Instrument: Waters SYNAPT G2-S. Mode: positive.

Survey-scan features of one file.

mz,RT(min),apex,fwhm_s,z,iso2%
315.129,8.20,1.6e3,4,-,-
329.145,8.20,1.0e3,11,-,-
232.117,8.20,1.0e3,5,-,-
244.165,8.20,6.5e2,13,-,-
291.128,8.20,5.4e2,5,-,-
443.128,8.20,4.4e2,11,-,-
260.112,8.20,4.3e2,34,-,-
277.102,8.20,4.1e2,13,-,-
227.065,8.22,7.3e2,12,-,-
546.214,8.22,6.8e2,4,-,-
187.071,8.22,4.1e2,17,-,-
159.076,8.23,2.1e3,7,-,-
246.097,8.23,1.2e3,5,-,-
241.946,8.23,1.1e3,8,-,-
260.940,8.23,6.4e2,8,-,-
212.055,8.25,1.7e3,5,-,-
453.231,8.27,1.8e3,4,1,-
204.086,8.27,1.0e3,22,-,-
279.133,8.27,9.4e2,10,-,-
268.130,8.27,7.2e2,4,-,-
240.268,8.27,7.0e2,57,-,-
472.190,8.27,4.6e2,15,-,-
208.060,8.27,4.3e2,11,-,-
226.071,8.28,2.3e3,4,-,-
280.102,8.28,1.1e3,5,-,-
232.139,8.28,6.2e2,23,-,-
338.085,8.28,5.5e2,9,-,-
326.115,8.28,5.2e2,5,-,-
344.127,8.28,4.6e2,6,-,-
338.143,8.30,1.3e3,9,1,-
215.139,8.30,8.3e2,5,-,-
212.091,8.30,7.4e2,19,-,-
106.049,8.30,4.2e2,9,-,-
310.113,8.30,4.1e2,13,-,-
270.063,8.32,8.6e2,4,-,-
365.105,8.32,6.8e2,15,-,-
213.016,8.32,5.8e2,6,-,-
344.146,8.32,5.6e2,5,-,-
483.242,8.32,4.4e2,12,-,-
802.219,8.32,4.1e2,7,-,-
130.050,8.34,1.1e3,8,-,-
177.034,8.34,8.0e2,6,-,-
245.150,8.34,6.4e2,14,-,-
758.216,8.34,6.0e2,23,-,-
263.159,8.34,5.1e2,15,-,-
235.019,8.34,5.1e2,8,-,-
421.143,8.34,4.6e2,6,-,-
227.140,8.34,4.6e2,19,-,-
384.091,8.34,4.6e2,13,-,-
138.055,8.36,8.1e2,22,-,-
279.154,8.36,6.9e2,13,-,-
342.140,8.36,6.7e2,7,-,-
148.061,8.36,5.0e2,12,-,-
202.070,8.36,4.5e2,10,-,-
514.081,8.38,1.4e3,5,-,-
237.160,8.38,7.2e2,8,-,-
496.128,8.38,7.1e2,5,-,-
258.108,8.38,5.6e2,12,-,-
270.098,8.38,5.0e2,9,-,-
235.094,8.38,4.9e2,14,-,-
515.142,8.38,4.4e2,14,-,-
177.032,8.38,4.2e2,13,-,-
299.131,8.38,4.0e2,12,-,-
342.117,8.40,1.4e3,16,-,-
255.104,8.40,1.1e3,5,-,-
144.065,8.40,1.1e3,13,-,-
124.024,8.40,1.1e3,25,-,-
127.039,8.40,1.0e3,20,-,-
228.097,8.40,9.4e2,9,-,-
368.180,8.40,8.7e2,13,-,-
379.181,8.40,8.1e2,7,-,-
402.136,8.40,7.8e2,11,-,-
625.291,8.40,7.4e2,18,1,-
275.134,8.40,7.0e2,8,-,-
284.080,8.40,6.2e2,8,-,-
289.150,8.40,5.8e2,15,-,-
324.128,8.40,5.7e2,15,-,-
284.160,8.40,5.2e2,7,-,-
349.161,8.40,4.8e2,9,-,-
358.160,8.40,4.5e2,4,-,-
294.117,8.40,4.0e2,9,-,-
343.122,8.42,2.3e3,20,-,-
217.081,8.42,1.5e3,6,-,-
172.107,8.42,1.5e3,6,-,-
617.138,8.42,1.1e3,8,1,-
504.190,8.42,1.1e3,12,-,-
543.237,8.42,1.0e3,9,-,-
243.097,8.42,9.9e2,23,-,-
204.153,8.42,9.4e2,6,-,-
290.096,8.42,8.2e2,5,-,-
184.108,8.42,7.5e2,8,-,-
235.092,8.42,7.2e2,9,-,-
187.144,8.42,7.2e2,5,-,-
310.139,8.42,7.0e2,13,-,-
256.094,8.42,6.1e2,15,-,-
505.174,8.42,6.1e2,7,-,-
133.097,8.42,5.7e2,5,-,-
254.149,8.42,5.5e2,11,-,-
354.138,8.42,5.5e2,10,-,-
739.258,8.42,5.2e2,4,-,-
